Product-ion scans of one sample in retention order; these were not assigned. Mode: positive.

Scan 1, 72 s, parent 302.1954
70.0314 8
72.0476 5
84.0495 13
86.0654 100
87.0688 5
110.0433 14
112.0592 5
120.0543 11
129.0765 13
136.0511 5
156.0545 3
157.1107 19
175.0981 4
189.1036 9
199.1618 9

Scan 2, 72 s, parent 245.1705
70.0318 22
84.0128 6
84.0495 27
86.0655 100
87.0689 7
91.0243 7
98.0310 4
103.0261 7
110.0433 25
112.0590 8
115.0586 5
120.0540 40
121.0568 5
129.0768 11
130.0401 7
130.0614 4
136.0514 6
141.0770 6
146.0350 4
156.0570 7
170.0400 4
175.0963 5

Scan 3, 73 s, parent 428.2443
70.0316 28
72.0475 7
86.0652 5
127.0610 48
128.0636 4
129.0768 10
155.0588 86
156.0613 8
157.0743 9
169.1121 100
170.1154 12
175.0873 12
197.1097 29
198.1122 4
226.1387 23
227.1416 4
254.1352 28
255.1382 4
272.1467 37
273.1501 6
325.2125 8
329.1711 17

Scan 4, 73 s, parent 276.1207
70.0316 4
84.0131 13
84.0496 8
86.0656 4
91.0237 3
103.0255 5
110.0438 7
120.0542 100
121.0577 8
129.0764 9
186.0717 12
231.0963 11

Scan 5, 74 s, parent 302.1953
70.0316 11
72.0478 5
84.0128 4
84.0490 15
86.0655 100
87.0692 6
110.0436 18
112.0592 5
115.0602 4
120.0545 15
129.0769 18
130.0623 3
136.0511 7
143.0941 5
156.0542 5
157.1110 17
158.0712 3
175.0979 6
181.0859 4
189.1036 8
199.1615 8
209.0850 6

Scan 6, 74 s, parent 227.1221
68.0160 18
70.0316 54
72.0112 18
84.0492 21
86.0291 100
86.0659 28
103.0257 22
110.0431 26
112.0596 24
114.0637 54
120.0542 66
125.0449 20
136.0867 39
141.0781 34
153.1159 15
154.0984 22
170.0470 43
182.0968 28
197.0838 23
199.1252 23
200.1320 21
227.1221 93

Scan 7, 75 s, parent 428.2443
70.0317 32
72.0473 8
86.0654 7
110.0434 4
120.0539 4
127.0609 50
128.0638 4
129.0766 13
155.0587 90
156.0606 10
157.0748 9
169.1121 100
170.1152 13
175.0870 13
197.1094 30
226.1384 24
254.1350 30
255.1373 5
272.1466 39
273.1496 6
325.2126 8
329.1713 18

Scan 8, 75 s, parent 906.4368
155.0587 5
226.1014 6
244.1137 6
268.1157 7
286.1271 6
339.1558 5
396.1801 8
414.1896 9
493.2366 17
494.2405 5
511.2479 61
512.2513 16
568.2695 9
663.3096 11
681.3217 18
682.3245 6
778.3754 92
779.3778 34
780.3800 9
831.4004 6
835.3974 6
906.4343 100

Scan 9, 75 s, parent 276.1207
70.0313 7
84.0130 12
84.0494 15
86.0655 7
91.0247 4
103.0256 7
110.0434 11
112.0594 3
116.0438 4
120.0541 100
121.0576 7
129.0769 16
130.0399 3
136.0516 4
144.0565 4
146.0363 5
156.0543 3
170.0394 3
186.0708 11
188.0507 5
231.0962 12

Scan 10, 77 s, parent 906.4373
155.0593 5
226.1026 5
268.1165 7
286.1270 5
339.1584 5
396.1819 8
414.1915 8
493.2357 17
494.2407 4
511.2476 58
512.2512 14
535.2509 4
568.2715 8
663.3100 10
681.3223 17
682.3228 6
778.3765 87
779.3790 34
780.3822 9
831.4027 5
835.3972 6
906.4365 100

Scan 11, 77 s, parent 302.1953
70.0317 14
72.0476 38
84.0493 25
86.0653 100
110.0436 30
112.0592 7
120.0542 24
124.0608 6
129.0766 28
130.0618 9
136.0373 8
136.0507 10
143.0938 67
156.0528 6
157.1109 16
175.0973 11
181.0878 8
192.0578 6
199.1607 7
209.0858 15
261.0393 6
279.0508 8

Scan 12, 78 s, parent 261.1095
70.0317 18
84.0493 10
86.0653 10
91.0240 9
103.0255 9
107.0210 100
108.0242 7
110.0434 15
113.0434 15
116.0434 12
119.0226 10
120.0542 61
129.0768 7
136.0508 57
141.0779 9
147.0207 7
154.0508 33
155.0582 20
169.1118 10
188.0883 8
197.1094 23
261.1086 6

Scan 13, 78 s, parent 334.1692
70.0315 12
72.0474 13
74.0270 9
84.0494 12
86.0654 88
87.0685 6
101.0415 17
104.0242 6
110.0434 17
110.0686 6
120.0545 17
127.0608 6
128.0810 28
129.0769 24
133.0064 9
136.0511 9
150.0350 13
156.0543 6
157.1110 59
173.1073 100
174.1108 6
175.0986 6

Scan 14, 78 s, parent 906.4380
155.0596 5
226.1024 5
244.1136 6
268.1162 7
286.1277 6
339.1562 5
396.1815 8
414.1917 9
493.2369 20
494.2422 5
511.2483 64
512.2513 14
568.2689 8
663.3118 10
681.3218 20
682.3235 7
778.3759 87
779.3792 37
780.3804 9
831.4016 6
835.3977 6
906.4359 100

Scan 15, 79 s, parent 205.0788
91.0242 29
103.0254 37
104.0297 3
105.0416 7
114.0150 15
115.0261 5
117.0303 7
118.0386 3
120.0542 100
121.0571 6
130.0402 13
131.0236 9
132.0557 21

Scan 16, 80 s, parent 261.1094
70.0314 18
84.0495 14
86.0655 15
91.0240 12
98.9459 7
103.0250 15
107.0209 100
110.0433 16
113.0436 15
116.0436 13
119.0220 12
120.0542 82
129.0769 10
136.0509 55
141.0781 11
147.0204 8
154.0509 35
155.0584 26
169.1122 11
188.0875 8
197.1095 23
261.1092 8

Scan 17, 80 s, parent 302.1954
70.0317 9
72.0476 62
73.0511 4
84.0497 14
86.0655 38
100.0470 3
110.0434 16
112.0591 5
120.0543 16
129.0766 14
130.0611 4
132.0770 5
136.0377 17
143.0939 100
144.0961 6
156.0534 6
157.1106 7
171.0916 6
175.0986 5
209.0850 7
261.0406 4
279.0522 4

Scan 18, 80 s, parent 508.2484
70.0317 12
86.0653 20
110.0434 100
111.0462 8
120.0542 10
127.0608 19
129.0768 13
136.0513 16
155.0588 21
156.0544 8
169.1120 8
197.1092 8
209.0846 10
213.1064 11
226.1013 8
227.0970 45
244.1141 8
310.1650 11
391.2008 26
392.2047 7
419.1970 16
508.2489 31

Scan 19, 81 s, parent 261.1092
70.0317 21
84.0494 19
86.0651 14
91.0233 9
103.0254 20
107.0211 100
108.0246 9
110.0432 19
113.0435 16
116.0436 15
119.0224 10
120.0540 97
129.0768 11
136.0507 59
141.0779 8
154.0505 43
155.0583 22
169.1124 11
170.0468 26
188.0867 9
197.1094 18
261.1089 10

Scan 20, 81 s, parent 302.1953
70.0317 12
72.0476 60
84.0498 15
86.0652 40
110.0432 24
112.0596 5
115.0596 4
120.0541 18
129.0766 17
130.0612 3
132.0764 6
136.0370 47
137.0403 7
143.0938 100
144.0970 5
156.0547 4
157.1120 5
171.0918 5
175.0989 5
197.0832 4
209.0835 6
231.1521 4

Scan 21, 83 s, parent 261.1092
70.0317 18
84.0493 12
86.0291 11
86.0654 9
91.0238 13
98.0309 9
103.0252 17
107.0210 100
110.0434 13
113.0433 16
116.0437 11
119.0223 14
120.0541 92
121.0573 7
136.0509 69
154.0509 39
155.0584 27
170.0468 37
170.0746 8
188.0872 11
197.1090 11
261.1086 10

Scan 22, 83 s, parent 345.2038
70.0316 6
72.0476 25
84.0494 8
86.0654 62
87.0687 4
110.0436 11
120.0545 8
127.0607 7
129.0767 11
136.0515 4
141.0779 6
143.0939 100
144.0968 8
146.0360 4
152.0480 6
155.0589 4
171.0914 15
175.0872 18
185.1452 4
186.1035 4
188.0512 13
198.0574 3

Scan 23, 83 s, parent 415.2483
70.0317 36
72.0474 12
86.0654 17
110.0436 29
120.0540 18
127.0608 13
129.0768 14
136.0515 10
143.0938 10
153.0794 11
155.0586 19
156.0544 22
157.0744 8
169.1121 100
170.1152 12
171.0915 71
172.0945 9
197.1095 43
199.0889 42
217.1372 20
298.1635 11
314.1957 23

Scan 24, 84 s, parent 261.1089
70.0315 16
84.0493 7
86.0290 6
91.0240 14
98.0304 12
103.0255 9
107.0210 100
108.0242 6
110.0431 6
113.0435 16
116.0435 7
119.0226 15
120.0542 50
136.0510 73
147.0207 6
153.0430 7
154.0507 44
155.0581 21
170.0470 17
188.0869 8
197.1096 5
261.1092 8

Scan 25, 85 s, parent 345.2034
70.0317 7
72.0477 28
84.0492 7
86.0654 73
87.0691 4
110.0436 13
120.0540 7
127.0609 7
129.0767 11
141.0782 8
143.0940 100
144.0975 7
146.0362 6
156.0547 4
159.0686 4
169.0758 5
171.0918 14
175.0873 16
185.1449 5
186.1040 6
188.0503 18
199.1621 6

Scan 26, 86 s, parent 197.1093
70.0315 50
72.0472 13
98.0295 7
98.9455 4
100.0467 12
111.9992 6
124.0859 39
126.0518 3
137.0467 7
138.0415 7
141.1137 11
152.0839 6
153.0427 22
154.0506 100
155.0547 7
169.1119 23
180.0816 7
197.1094 32

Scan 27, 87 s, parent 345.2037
70.0316 8
72.0477 30
84.0494 10
86.0654 85
87.0687 6
110.0436 12
120.0541 8
127.0605 12
129.0768 14
141.0778 10
143.0939 100
144.0972 9
146.0364 8
159.0697 6
166.0651 5
169.0758 6
171.0913 14
175.0872 17
185.1458 5
186.1043 5
188.0506 22
199.1611 7

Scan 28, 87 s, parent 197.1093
70.0317 47
72.0476 13
98.0302 12
100.0466 12
111.9993 5
124.0861 41
126.0530 3
137.0466 6
138.0415 3
141.1145 11
152.0839 5
153.0426 22
154.0508 100
155.0545 6
169.1120 23
180.0812 5
197.1093 29

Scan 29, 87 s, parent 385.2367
70.0315 36
72.0472 8
84.0494 5
86.0655 19
98.0308 5
110.0433 13
120.0540 13
127.0608 8
129.0764 12
136.0507 17
143.0941 5
155.0593 4
169.1122 29
173.1079 4
183.1291 100
184.1324 13
189.1038 28
197.1093 22
211.1262 37
212.1283 6
286.1633 56
287.1659 8

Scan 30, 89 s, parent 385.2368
70.0315 34
72.0475 7
84.0493 5
86.0652 16
98.0310 5
110.0431 11
120.0543 10
127.0606 8
129.0767 9
136.0512 11
143.0943 3
155.0582 5
169.1121 27
175.0977 3
183.1290 100
184.1320 13
189.1033 27
197.1091 22
211.1261 35
212.1289 5
286.1631 56
287.1667 8

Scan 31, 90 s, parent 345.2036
70.0315 11
72.0474 33
84.0492 14
86.0654 100
87.0685 6
110.0435 16
120.0545 12
127.0607 15
129.0764 35
141.0778 11
143.0939 99
144.0969 9
146.0365 7
155.0587 5
166.0649 6
169.0753 8
171.0914 17
175.0872 20
186.1033 6
188.0510 18
199.1611 9
212.0733 7

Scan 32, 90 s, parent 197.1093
70.0316 45
72.0474 13
98.0304 21
100.0466 11
111.9993 5
124.0861 47
126.0530 4
137.0464 6
141.1146 13
152.0840 4
153.0429 21
154.0509 100
155.0554 6
169.1121 27
180.0811 5
197.1095 31

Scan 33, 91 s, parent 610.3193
70.0314 16
127.0608 100
129.0765 13
155.0587 94
156.0600 10
171.0556 20
183.1291 30
189.0669 11
211.1263 14
250.1037 13
268.1155 28
286.1274 18
286.1630 49
325.1404 18
353.2096 19
381.2064 10
456.2403 43
457.2422 14
535.2845 20
553.2955 26
554.2992 11
610.3190 69

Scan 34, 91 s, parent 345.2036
70.0315 9
72.0475 33
84.0494 12
86.0652 100
110.0436 17
120.0537 10
127.0613 9
129.0767 62
141.0781 10
143.0938 73
144.0970 6
146.0361 6
155.0582 6
157.0749 6
166.0644 5
171.0913 11
175.0874 11
185.1449 5
188.0506 13
189.1036 10
197.1082 5
199.1616 5

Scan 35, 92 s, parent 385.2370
70.0317 34
72.0476 6
84.0499 4
86.0655 15
98.0308 4
110.0434 9
120.0540 8
127.0610 6
129.0767 9
136.0509 9
155.0592 4
169.1119 26
183.1292 100
184.1322 12
189.1036 25
197.1091 21
211.1265 35
212.1286 4
286.1633 53
287.1656 9

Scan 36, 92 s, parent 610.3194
70.0317 16
127.0610 100
129.0764 10
155.0588 96
156.0606 11
171.0553 20
183.1293 29
211.1266 16
250.1034 14
268.1157 27
286.1274 16
286.1636 48
287.1669 10
325.1401 19
353.2090 19
381.2048 11
456.2406 44
457.2432 14
535.2855 21
553.2965 27
554.2986 11
610.3190 69

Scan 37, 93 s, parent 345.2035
70.0316 14
72.0477 31
84.0495 14
86.0654 100
87.0684 7
110.0431 24
120.0541 13
127.0608 15
129.0768 86
130.0791 8
141.0777 7
143.0938 54
146.0364 7
155.0587 8
156.0542 6
157.0740 8
171.0910 7
175.0906 10
188.0511 17
189.1043 16
197.1099 7
199.1614 6

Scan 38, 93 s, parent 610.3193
70.0317 18
127.0609 100
128.0638 8
155.0589 95
156.0604 10
171.0554 19
183.1293 29
211.1266 17
250.1035 13
268.1153 28
286.1269 12
286.1632 46
287.1657 9
325.1402 19
353.2092 18
381.2051 11
456.2402 43
457.2430 13
535.2843 20
553.2963 28
554.2983 9
610.3187 67

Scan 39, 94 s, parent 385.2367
70.0315 36
72.0474 8
84.0500 5
86.0654 16
98.0306 4
110.0436 10
120.0541 8
127.0610 6
129.0766 9
136.0509 8
155.0588 5
169.1122 27
170.1146 4
183.1291 100
184.1323 13
189.1037 26
197.1094 20
211.1261 36
212.1284 5
229.1369 3
286.1631 55
287.1664 8

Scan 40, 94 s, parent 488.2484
70.0316 39
86.0654 31
104.0244 31
120.0541 63
127.0612 18
129.0766 38
130.0244 27
136.0513 17
147.0528 78
155.0585 22
183.1289 73
201.1037 31
211.1264 26
217.1162 44
229.0853 21
244.1137 100
245.1145 34
260.1458 23
341.1718 62
342.1753 43
357.2041 31
488.2483 18

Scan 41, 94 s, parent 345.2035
70.0315 16
72.0470 26
84.0495 19
86.0653 95
110.0437 28
120.0546 18
127.0608 17
129.0766 100
130.0788 9
136.0511 8
143.0939 23
146.0367 7
155.0594 10
156.0543 7
157.0755 9
159.0694 8
169.0788 6
175.0952 6
188.0509 17
189.1033 18
197.1078 7
199.1620 7

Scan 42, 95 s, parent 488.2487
70.0315 47
86.0654 31
104.0243 39
120.0542 66
129.0765 37
130.0247 36
136.0511 20
147.0528 97
155.0589 22
183.1291 96
201.0887 32
211.1264 38
217.1159 42
229.0846 28
244.1138 100
245.1146 35
260.1463 32
261.1097 21
341.1723 59
342.1746 54
357.2039 40
488.2489 22

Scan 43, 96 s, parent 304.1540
70.0314 10
72.0473 14
84.0497 7
86.0654 24
110.0434 12
118.0378 7
120.0539 9
127.0605 11
129.0764 10
130.0399 21
132.0557 50
136.0513 6
142.0409 14
144.0570 45
146.0364 46
155.0590 6
157.1111 9
159.0692 100
160.0721 10
170.0387 28
188.0509 91
189.0542 10

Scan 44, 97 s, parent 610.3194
70.0316 17
127.0609 100
128.0639 9
155.0588 90
156.0612 9
171.0552 17
183.1291 29
211.1264 16
250.1040 14
268.1157 28
286.1633 47
287.1666 9
325.1401 18
353.2094 20
381.2058 11
456.2404 42
457.2429 12
535.2848 20
536.2878 7
553.2962 28
554.2985 10
610.3187 64

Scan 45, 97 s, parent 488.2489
70.0315 44
86.0651 29
104.0243 42
120.0540 53
129.0770 31
130.0243 36
147.0529 100
155.0588 19
181.0769 19
183.1290 100
201.0875 37
211.1266 36
217.1160 36
229.0845 30
244.1140 85
245.1145 30
260.1458 30
261.1094 20
341.1726 59
342.1750 54
357.2043 42
488.2486 25

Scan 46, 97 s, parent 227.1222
68.0154 10
84.0496 5
86.0289 40
86.0652 30
98.0189 3
114.0274 23
114.0641 11
120.0545 4
124.0858 4
126.0166 4
136.0869 34
143.0570 8
153.0423 6
153.1155 26
154.0994 7
158.0075 4
169.0392 10
170.0473 100
171.0536 7
181.1132 4
199.1254 32
227.1219 44

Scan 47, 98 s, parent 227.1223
68.0155 12
86.0290 44
86.0654 33
98.0188 4
114.0276 26
114.0639 10
124.0869 4
125.0442 4
126.0172 5
136.0874 39
143.0574 6
153.0431 5
153.1156 27
154.0994 7
158.0087 4
169.0391 9
170.0474 100
171.0524 8
181.1129 5
199.1252 35
210.0939 5
227.1225 49

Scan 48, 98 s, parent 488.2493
70.0317 36
86.0654 26
104.0243 39
120.0542 47
129.0768 22
130.0245 31
147.0531 92
155.0585 14
181.0770 17
183.1293 100
184.1322 13
201.0880 36
211.1267 35
217.1163 34
229.0840 30
244.1141 75
245.1148 26
260.1462 31
341.1722 49
342.1751 52
357.2043 43
488.2491 23

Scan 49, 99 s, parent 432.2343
70.0316 20
86.0652 14
110.0434 7
120.0542 12
127.0610 81
128.0643 7
129.0766 14
143.0940 11
155.0587 100
156.0607 11
171.0913 6
173.0713 12
175.0985 8
183.1291 19
197.1096 6
211.1268 8
212.1234 6
230.0973 7
240.1545 6
250.1404 9
255.1312 11
425.2083 13

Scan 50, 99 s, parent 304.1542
70.0317 11
72.0476 20
84.0496 13
86.0654 43
110.0436 18
120.0542 17
127.0613 13
129.0765 15
130.0397 24
132.0558 51
132.0771 12
142.0416 13
143.0941 12
144.0570 40
146.0363 44
155.0589 11
157.1109 14
159.0693 100
160.0727 11
170.0390 27
188.0509 86
189.0544 9

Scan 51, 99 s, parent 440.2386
70.0315 43
84.0494 12
86.0656 30
110.0434 19
120.0543 19
127.0611 52
129.0767 28
136.0510 23
155.0588 100
156.0581 15
169.1121 28
171.0549 12
183.1293 58
197.1097 18
211.1259 17
226.1021 11
240.1544 15
245.1712 12
266.0999 14
286.1631 26
337.2122 13
343.1876 18

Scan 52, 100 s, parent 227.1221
68.0157 14
86.0290 50
86.0653 39
114.0276 31
114.0639 13
124.0854 4
125.0447 5
126.0174 6
136.0873 39
143.0580 5
153.0430 6
153.1157 26
154.0995 5
158.0090 5
169.0393 8
170.0473 100
171.0522 7
171.1276 4
181.1130 4
199.1249 32
210.0951 4
227.1222 46

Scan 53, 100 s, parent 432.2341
70.0318 20
86.0655 18
110.0435 7
120.0540 15
127.0609 90
129.0765 15
136.0511 8
143.0936 11
155.0587 100
156.0603 12
171.0919 9
173.0710 13
175.0978 10
183.1289 22
197.1095 7
211.1264 8
230.0971 8
250.1404 9
255.1304 11
268.1154 7
312.1548 7
425.2079 15

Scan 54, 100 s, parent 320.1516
70.0315 30
72.0470 6
84.0491 12
86.0655 100
87.0681 6
104.0245 15
110.0431 20
112.0583 5
118.0598 5
120.0543 26
127.0610 22
129.0767 16
133.0070 22
136.0519 8
143.0940 84
144.0975 6
150.0349 18
156.0547 5
159.0902 20
173.1072 13
205.0996 5
263.1249 6

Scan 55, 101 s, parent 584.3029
70.0317 18
86.0654 12
127.0609 24
129.0768 23
141.0778 14
143.0573 14
143.0939 14
155.0588 53
169.0760 26
171.0548 52
173.0714 12
183.1290 12
226.1020 18
244.1140 95
245.1158 13
268.1154 24
301.1391 27
311.1602 21
339.1568 29
414.1918 100
415.1943 28
456.2395 16

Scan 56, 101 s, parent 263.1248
70.0316 13
84.0492 7
86.0658 4
91.0238 5
93.0401 3
103.0256 15
110.0440 8
116.0437 20
120.0542 100
121.0579 7
129.0768 5
136.0514 4

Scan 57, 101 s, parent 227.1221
68.0157 20
86.0289 52
86.0653 44
98.0179 5
113.0432 7
114.0276 33
114.0639 13
124.0855 5
125.0457 8
126.0173 5
136.0873 43
143.0564 6
153.0425 5
153.1156 32
154.0996 6
169.0393 8
170.0471 100
171.0518 8
181.1128 9
182.0969 4
199.1250 33
227.1220 50

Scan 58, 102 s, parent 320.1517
70.0316 22
72.0473 7
84.0497 13
86.0652 100
87.0684 6
102.0257 5
104.0239 15
110.0430 17
120.0540 25
127.0606 17
129.0768 14
133.0066 22
136.0508 8
143.0937 97
144.0974 7
150.0347 17
155.0592 5
159.0900 16
173.1075 8
175.0983 4
217.1176 4
263.1252 5

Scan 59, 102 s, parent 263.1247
70.0317 13
84.0490 5
86.0650 4
91.0236 3
103.0254 17
107.0208 3
110.0439 7
116.0435 19
120.0542 100
121.0575 6
129.0767 5

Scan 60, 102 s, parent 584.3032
70.0314 18
86.0654 14
127.0605 28
129.0766 23
141.0775 13
143.0574 13
143.0939 13
155.0587 50
169.0759 23
171.0550 52
183.1294 15
226.1018 21
244.1138 100
245.1169 15
268.1154 24
286.1620 15
301.1389 30
311.1600 16
339.1563 27
414.1914 94
415.1946 26
456.2380 19

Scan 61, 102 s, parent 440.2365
70.0317 34
86.0655 28
110.0432 14
120.0545 20
127.0609 48
129.0770 25
136.0507 25
155.0589 100
156.0576 13
169.1122 27
183.1292 51
211.1266 22
226.1025 13
227.1225 14
240.1547 16
245.1707 14
266.0996 20
268.1522 17
286.1630 39
337.1772 16
337.2136 19
343.1877 29

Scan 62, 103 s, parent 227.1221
68.0158 24
86.0289 65
86.0654 48
96.0146 7
113.0436 11
114.0275 36
114.0634 23
124.0858 10
125.0447 19
126.0161 6
136.0872 49
143.0569 9
153.0429 8
153.1153 34
154.0994 8
169.0391 7
170.0471 100
171.0515 8
181.0766 7
181.1126 11
199.1254 34
227.1223 64

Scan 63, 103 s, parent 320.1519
70.0313 23
72.0476 6
84.0499 11
86.0652 100
87.0686 6
104.0240 12
110.0434 14
112.0593 4
120.0538 23
127.0608 18
129.0766 12
132.0757 4
133.0064 23
136.0509 5
143.0939 87
144.0966 5
150.0350 16
155.0585 4
159.0902 12
173.1071 9
175.0973 4
263.1255 6

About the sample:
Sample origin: Paenibacillus
Acquired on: impact HD
Run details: material: bacterial culture extract; medium: Nutrient Broth; treatment: coffee extract; time: 48 h
Data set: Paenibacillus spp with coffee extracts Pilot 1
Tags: Paenibacillus, Coffee
